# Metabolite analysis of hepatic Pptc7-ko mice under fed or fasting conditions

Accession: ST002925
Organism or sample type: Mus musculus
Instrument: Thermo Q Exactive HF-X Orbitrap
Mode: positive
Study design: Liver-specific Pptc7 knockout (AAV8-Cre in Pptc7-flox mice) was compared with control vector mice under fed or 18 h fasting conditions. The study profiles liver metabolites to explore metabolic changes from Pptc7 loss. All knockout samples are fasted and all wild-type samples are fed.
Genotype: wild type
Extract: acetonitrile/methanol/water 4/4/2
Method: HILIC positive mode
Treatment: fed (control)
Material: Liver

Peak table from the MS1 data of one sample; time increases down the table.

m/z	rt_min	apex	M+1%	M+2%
340.0713	8.39	5.5e5	-	-
502.2788	8.39	5.3e5	32	-
405.1276	8.39	4.5e5	-	-
364.1512	8.39	4.4e5	-	-
200.0736	8.40	2.6e6	8	6
160.0754	8.41	3.7e6	11	-
245.2219	8.41	2.0e6	14	-
116.1071	8.41	1.9e6	7	-
177.1019	8.41	1.2e6	-	-
112.0871	8.41	9.4e5	-	-
73.0766	8.41	3.2e5	-	-
529.9794	8.42	7.6e5	80	-
138.0911	8.42	4.2e5	-	-
173.0706	8.42	4.2e5	-	-
190.0971	8.42	3.3e5	-	-
199.1563	8.44	8.6e5	31	-
159.1125	8.44	5.3e5	-	-
127.1230	8.44	3.8e5	-	-
748.5414	8.45	9.4e5	56	-
397.3052	8.45	7.5e5	28	-
659.4036	8.45	3.4e5	37	-
500.2996	8.45	3.3e5	40	-
194.1206	8.46	1.5e6	-	-
162.1486	8.46	1.2e6	-	-
162.0085	8.49	8.1e5	-	-
164.0067	8.49	3.9e5	-	-
179.0349	8.50	1.3e6	-	-
128.1070	8.51	3.3e5	-	-
175.1459	8.52	1.0e6	-	-
434.3120	8.52	8.2e5	22	-
180.1492	8.52	3.2e5	-	-
146.0598	8.53	5.5e5	-	-
132.0808	8.53	3.3e5	-	-
613.2815	8.54	2.7e6	29	11
152.0565	8.54	2.3e6	6	-
246.1696	8.54	2.1e6	13	-
159.0915	8.54	1.7e6	11	-
462.2665	8.54	1.1e6	34	-
249.0606	8.54	9.1e5	14	-
265.1767	8.54	8.9e5	13	-
498.2877	8.54	5.6e5	27	-
520.2699	8.54	3.9e5	-	-
618.2366	8.54	3.7e5	-	-
533.3248	8.54	3.7e5	21	-
158.0836	8.54	3.4e5	-	-
144.0806	8.54	3.3e5	-	-
80.0500	8.54	3.1e5	-	-
284.0985	8.55	2.1e6	10	-
98.0966	8.55	1.6e6	8	-
306.0804	8.55	8.9e5	-	-
805.5534	8.55	7.1e5	-	-
480.2772	8.55	6.8e5	36	-
809.5848	8.55	4.6e5	-	-
542.2516	8.55	3.4e5	-	-
820.5230	8.55	3.2e5	-	-
166.1338	8.55	3.0e5	-	-
168.1493	8.56	2.4e6	10	-
216.1204	8.56	7.6e5	-	-
194.1384	8.56	7.5e5	-	-
101.0713	8.57	3.8e6	5	-
253.2383	8.57	5.3e5	-	-
117.1105	8.57	4.0e5	-	-
317.2694	8.57	3.4e5	-	-
133.1052	8.58	3.3e6	-	-
139.0977	8.58	1.4e6	-	-
234.1961	8.58	1.4e6	13	-
100.0873	8.58	9.5e5	-	-
108.0810	8.58	8.7e5	-	-
192.0394	8.58	4.7e5	-	-
560.2624	8.58	4.4e5	30	-
844.5233	8.58	3.3e5	-	-
69.0705	8.58	3.2e5	-	-
120.1020	8.59	1.3e6	-	-
293.0779	8.59	1.2e6	13	-
334.0543	8.59	7.7e5	-	-
217.0920	8.59	7.7e5	-	-
220.1805	8.59	5.9e5	-	-
258.0684	8.59	5.2e5	-	-
277.1005	8.59	4.6e5	20	-
599.5476	8.59	4.4e5	90	-
241.2270	8.59	4.0e5	-	-
114.1027	8.59	3.6e5	-	-
199.9988	8.65	3.1e6	-	-
199.0009	8.65	2.3e6	-	-
659.4039	8.65	5.4e5	43	-
200.9964	8.66	9.5e5	-	-
187.9984	8.66	3.3e5	-	-
79.9902	8.67	7.9e5	-	-
241.0251	8.67	3.1e5	-	-
158.1173	8.69	9.1e5	-	-
216.1203	8.70	6.0e5	-	-
118.0976	8.70	5.4e5	-	-
164.0737	8.70	5.0e5	-	-
281.9515	8.70	4.3e5	-	-
539.2197	8.71	4.3e5	30	-
555.1968	8.73	6.5e5	25	12
178.0893	8.73	5.0e5	-	-
271.9723	8.73	3.6e5	-	-
202.1183	8.77	3.3e5	-	-
189.1343	8.78	3.9e5	-	-
189.9696	8.79	3.2e5	-	-
268.9979	8.80	3.8e6	-	-
329.0063	8.80	8.6e5	21	-
351.0008	8.80	6.4e5	-	-
433.0039	8.80	3.2e5	-	-
176.1278	8.81	7.1e5	-	-
177.1231	8.82	3.3e5	-	-
226.1432	8.83	3.0e5	-	-
304.0074	8.84	1.4e6	-	-
254.1358	8.85	3.0e6	10	-
247.0035	8.85	1.9e6	-	-
85.0288	8.85	3.2e5	-	-
360.9577	8.85	3.1e5	-	-
780.5503	8.86	3.1e6	48	-
133.0317	8.86	1.7e6	5	-
828.5501	8.86	1.5e6	56	-
804.5504	8.86	1.3e6	49	-
194.0219	8.86	1.2e6	-	-
796.5230	8.86	7.8e5	-	-
518.3210	8.86	6.8e5	-	-
206.0271	8.86	5.9e5	-	-
265.1766	8.86	4.9e5	13	-
104.0531	8.86	4.5e5	-	-
560.2621	8.86	3.7e5	-	-
778.5343	8.86	3.3e5	-	-
282.1192	8.87	1.5e6	9	-
102.0375	8.87	7.5e5	-	-
130.0862	8.87	6.8e5	-	-
539.2197	8.91	7.0e5	24	-
79.9902	8.93	9.2e5	-	-
124.0869	8.94	1.0e6	-	-
124.0241	8.97	4.2e5	-	-
344.9839	9.00	2.7e6	-	-
185.0210	9.00	8.6e5	6	-
263.0310	9.00	8.3e5	-	-
426.9869	9.00	7.2e5	-	-
338.9669	9.00	6.4e5	-	-
404.9924	9.00	5.2e5	-	-
180.0441	9.00	5.1e5	-	-
278.9549	9.00	4.6e5	-	-
282.0130	9.00	4.0e5	16	-
288.0299	9.00	3.2e5	20	-
206.0771	9.01	3.6e6	-	-
241.0491	9.01	1.5e6	-	-
420.9698	9.01	1.1e6	-	-
379.9934	9.01	1.1e6	-	-
364.0158	9.01	7.3e5	-	-
208.0747	9.01	5.2e5	-	-
502.9729	9.01	4.7e5	-	-
128.9535	9.01	4.3e5	-	-
139.0177	9.03	1.2e6	-	-
140.0015	9.05	2.8e6	-	-
100.0872	9.05	6.7e5	-	-
199.0387	9.05	5.7e5	-	-
225.0290	9.05	5.5e5	-	-
202.1547	9.06	2.4e6	12	-
143.1178	9.06	1.5e6	-	-
339.0170	9.06	1.2e6	9	-
126.0913	9.06	1.1e6	9	-
297.9905	9.06	9.5e5	-	-
323.0394	9.06	9.0e5	22	-
124.0757	9.06	5.5e5	-	-
225.0716	9.06	5.1e5	-	-
166.0834	9.07	2.0e6	8	-
167.1540	9.07	1.3e6	-	-
183.0612	9.07	4.0e5	-	-
154.1336	9.07	3.7e5	-	-
190.1547	9.08	5.5e5	-	-
152.0704	9.08	4.2e5	-	-
230.1244	9.08	3.6e5	-	-
225.2069	9.09	8.1e5	13	-
117.1023	9.09	5.4e5	-	-
154.0836	9.10	6.4e5	-	-
188.1754	9.10	5.8e5	-	-
79.9902	9.12	1.0e6	-	-
119.0895	9.12	4.3e5	-	-
101.0713	9.14	1.9e6	5	-
244.1109	9.14	1.0e6	-	-
298.3211	9.14	5.0e5	17	-
245.1491	9.14	4.9e5	-	-
100.0872	9.15	9.2e5	-	-
160.1805	9.15	4.5e5	-	-
112.1123	9.15	3.6e5	-	-
164.0560	9.15	3.4e5	-	-
202.0682	9.16	1.3e6	-	-
139.0977	9.16	7.9e5	-	-
266.0928	9.16	6.1e5	-	-
157.0969	9.16	3.7e5	-	-
144.0475	9.17	3.5e6	5	4
262.2008	9.17	7.8e5	-	-
686.1354	9.17	4.5e5	83	-
439.4362	9.17	3.5e5	-	-
163.0975	9.17	3.2e5	-	-
245.0740	9.17	3.1e5	-	-
145.1081	9.17	1.0e6	-	-
204.0556	9.17	5.3e5	-	-
527.4886	9.17	3.3e5	-	-
188.1100	9.19	2.9e6	11	5
184.0451	9.19	3.3e5	-	-
118.1697	9.21	2.7e6	-	-
140.1756	9.21	2.0e6	-	-
118.0048	9.21	7.8e5	-	-
139.9626	9.21	5.7e5	-	-
458.0940	9.21	3.1e5	-	-
780.5499	9.22	1.7e6	-	-
218.1495	9.22	6.6e5	-	-
162.0498	9.22	6.5e5	-	-
804.5496	9.22	6.3e5	-	-
829.5518	9.22	5.8e5	51	-
251.1958	9.22	4.9e5	-	-
518.3209	9.22	4.3e5	-	-
217.1654	9.22	4.0e5	-	-
560.2618	9.22	3.8e5	-	-
189.0647	9.22	3.3e5	-	-
184.0026	9.22	3.2e5	-	-
203.1208	9.22	3.1e5	-	-
119.0833	9.23	2.1e6	-	-
180.0863	9.23	1.3e6	-	-
118.4012	9.23	9.4e5	-	-
117.7727	9.23	9.3e5	-	-
139.6627	9.23	7.9e5	-	-
140.4753	9.23	7.8e5	-	-
258.1437	9.23	4.6e5	-	-
159.1125	9.24	5.0e5	-	-
157.5727	9.24	4.5e5	-	-
114.0890	9.24	4.3e5	-	-
235.1648	9.25	3.8e6	12	-
167.0482	9.25	2.1e6	7	-
216.0539	9.25	1.6e6	-	-
273.1206	9.25	8.6e5	-	-
333.1325	9.25	5.8e5	-	-
298.0567	9.25	5.6e5	-	-
200.0763	9.25	5.5e5	-	-
241.1029	9.25	5.2e5	-	-
320.1309	9.25	4.6e5	-	-
102.0342	9.25	3.3e5	-	-
275.0528	9.25	3.0e5	-	-
141.0650	9.26	1.9e6	-	-
320.0646	9.26	1.8e6	18	-
189.0300	9.26	3.9e5	-	-
402.2840	9.26	3.6e5	-	-
264.0623	9.26	3.1e5	-	-
221.1855	9.28	1.4e6	15	-
151.0387	9.28	4.6e5	-	-
74.0606	9.28	4.2e5	-	-
171.5519	9.28	4.0e5	-	-
290.0751	9.28	3.1e5	-	-
104.1762	9.29	1.7e6	-	-
104.0374	9.29	1.2e6	-	-
220.5569	9.29	5.4e5	-	-
277.1154	9.29	3.1e5	-	-
104.0873	9.30	4.3e5	-	-
265.0579	9.30	3.2e5	-	-
116.0470	9.32	7.4e5	-	-
94.0656	9.32	4.4e5	-	-
132.1381	9.32	3.4e5	-	-
201.0630	9.32	3.2e5	-	-
279.0381	9.33	2.9e6	10	-
258.1695	9.33	2.3e6	16	-
176.0106	9.33	1.4e6	-	-
383.1153	9.33	1.1e6	19	-
219.0261	9.33	1.0e6	-	-
263.0607	9.34	1.7e6	-	-
229.1542	9.35	7.9e5	-	-
808.5784	9.35	3.2e5	-	-
104.3680	9.36	1.1e6	-	-
103.8477	9.36	1.1e6	-	-
136.0753	9.36	9.0e5	-	-
104.1764	9.37	1.7e6	-	-
240.1201	9.37	6.3e5	-	-
198.0968	9.37	6.0e5	-	-
245.0820	9.37	3.8e5	-	-
85.0288	9.38	6.1e5	-	-
134.4986	9.38	3.3e5	-	-
495.1565	9.40	4.4e5	-	-
517.0869	9.40	3.4e5	-	-
133.7375	9.40	3.3e5	-	-
90.0917	9.41	1.9e6	-	-
234.0766	9.41	1.8e6	9	-
136.0755	9.41	1.8e6	10	-
165.0543	9.41	1.4e6	-	-
200.0226	9.41	1.1e6	-	-
780.5499	9.41	1.0e6	-	-
135.1146	9.41	9.9e5	-	-
123.0440	9.41	6.8e5	-	-
104.1639	9.41	3.4e5	-	-
202.0682	9.43	1.2e6	-	-
138.0578	9.43	7.0e5	-	-
437.1922	9.43	6.9e5	-	-
207.0790	9.43	5.7e5	-	-
277.0887	9.43	3.4e5	-	-
74.0606	9.44	7.0e5	-	-
781.5530	9.44	4.4e5	-	-
131.1178	9.46	3.5e5	-	-
541.5049	9.46	3.3e5	-	-
103.8479	9.46	3.2e5	-	-
189.0866	9.47	3.7e6	8	-
130.0497	9.47	1.6e6	-	-
233.0504	9.47	7.1e5	-	-
171.0761	9.47	5.2e5	-	-
84.0448	9.47	4.7e5	-	-
170.0784	9.47	3.9e5	-	-
227.0424	9.47	3.4e5	-	-
162.0757	9.48	1.4e6	9	-
172.0601	9.48	3.8e5	-	-
223.0078	9.48	3.1e5	23	-
260.1487	9.49	1.9e6	12	-
84.0812	9.49	7.4e5	-	-
104.0377	9.49	6.0e5	-	-
144.0653	9.49	4.1e5	-	-
420.9696	9.49	3.7e5	-	-
148.0965	9.50	5.1e5	-	-
379.9932	9.50	4.2e5	19	-
131.0813	9.50	3.1e5	-	-
72.0813	9.51	8.4e5	-	-
780.5501	9.52	8.1e5	-	-
247.0034	9.52	7.2e5	-	-
304.0073	9.52	5.4e5	-	-
319.1356	9.52	5.2e5	15	-
804.5505	9.52	4.0e5	-	-
262.9810	9.54	2.3e6	7	-
344.9838	9.54	8.0e5	-	-
119.0815	9.54	3.6e5	-	-
220.2217	9.54	3.1e5	-	-
225.2069	9.55	1.3e6	14	-
665.4591	9.55	3.4e5	-	-
130.1590	9.57	5.3e5	-	-
318.2996	9.58	3.2e5	-	-
72.0813	9.60	7.9e5	-	-
201.1957	9.60	5.4e5	-	-
268.9978	9.61	1.0e6	-	-
113.1075	9.61	5.2e5	-	-
146.0186	9.63	3.1e6	-	-
186.9950	9.63	2.4e6	-	-
688.1549	9.63	5.6e5	24	-
680.4791	9.64	5.3e5	-	-
144.1017	9.65	5.1e5	-	-
276.1800	9.67	1.2e6	12	-
410.1042	9.67	1.1e6	18	8
376.2587	9.67	6.5e5	-	-
398.2407	9.67	5.6e5	-	-
128.9534	9.67	5.5e5	-	-
421.3165	9.67	5.0e5	-	-
432.0863	9.67	3.9e5	-	-
198.0870	9.69	3.2e6	9	-
304.1021	9.69	3.4e5	-	-
164.1279	9.71	6.4e5	10	-
455.1256	9.71	5.6e5	18	-
174.1234	9.72	2.7e6	7	-
497.1328	9.72	7.6e5	22	-
123.0553	9.73	5.2e5	-	-
519.1148	9.73	3.8e5	-	-
378.1322	9.74	4.3e5	20	-
148.0342	9.74	4.0e5	-	-
138.0550	9.75	1.1e6	-	-
114.0663	9.75	7.3e5	-	-
147.0761	9.76	1.2e6	8	-
255.0646	9.76	8.2e5	9	-
277.0466	9.76	4.5e5	-	-
160.0339	9.77	1.2e6	7	-
117.0678	9.78	4.0e5	-	-
205.0250	9.79	2.6e6	-	-
157.0969	9.79	1.5e6	9	-
778.5147	9.79	6.3e5	50	-
227.0068	9.79	4.7e5	-	-
134.0810	9.79	4.3e5	-	-
218.1747	9.80	2.1e6	11	-
297.1439	9.80	1.1e6	14	-
228.0861	9.80	9.8e5	11	-
721.5057	9.83	1.3e6	46	14
221.0029	9.83	9.3e5	-	-
111.0918	9.83	6.8e5	-	-
305.1201	9.83	5.4e5	9	-
116.1071	9.83	5.4e5	-	-
179.1176	9.83	3.8e5	-	-
155.0423	9.83	3.7e5	-	-
143.0813	9.84	9.1e5	-	-
95.0607	9.84	7.7e5	-	-
708.5108	9.84	7.1e5	50	-
69.0453	9.84	4.4e5	-	-
81.0452	9.86	7.2e5	-	-
122.0713	9.86	4.1e5	-	-
245.1604	9.87	3.8e6	9	5
111.0555	9.87	5.9e5	-	-
120.0808	9.87	3.8e5	-	-
230.2474	9.88	6.1e5	-	-
116.1071	9.88	6.1e5	-	-
978.3181	9.88	4.2e5	45	-
190.0253	9.89	1.1e6	-	-
233.9144	9.89	7.5e5	-	-
235.9126	9.89	6.7e5	-	-
976.3036	9.89	6.6e5	42	-
115.1231	9.89	4.3e5	-	-
168.0766	9.90	3.0e6	8	5
124.0869	9.90	1.2e6	-	-
153.0326	9.90	7.3e5	-	-
105.0372	9.91	1.0e6	-	-
261.1440	9.92	1.4e6	-	-
974.2876	9.92	3.6e5	54	-
169.0691	9.93	2.0e6	-	-
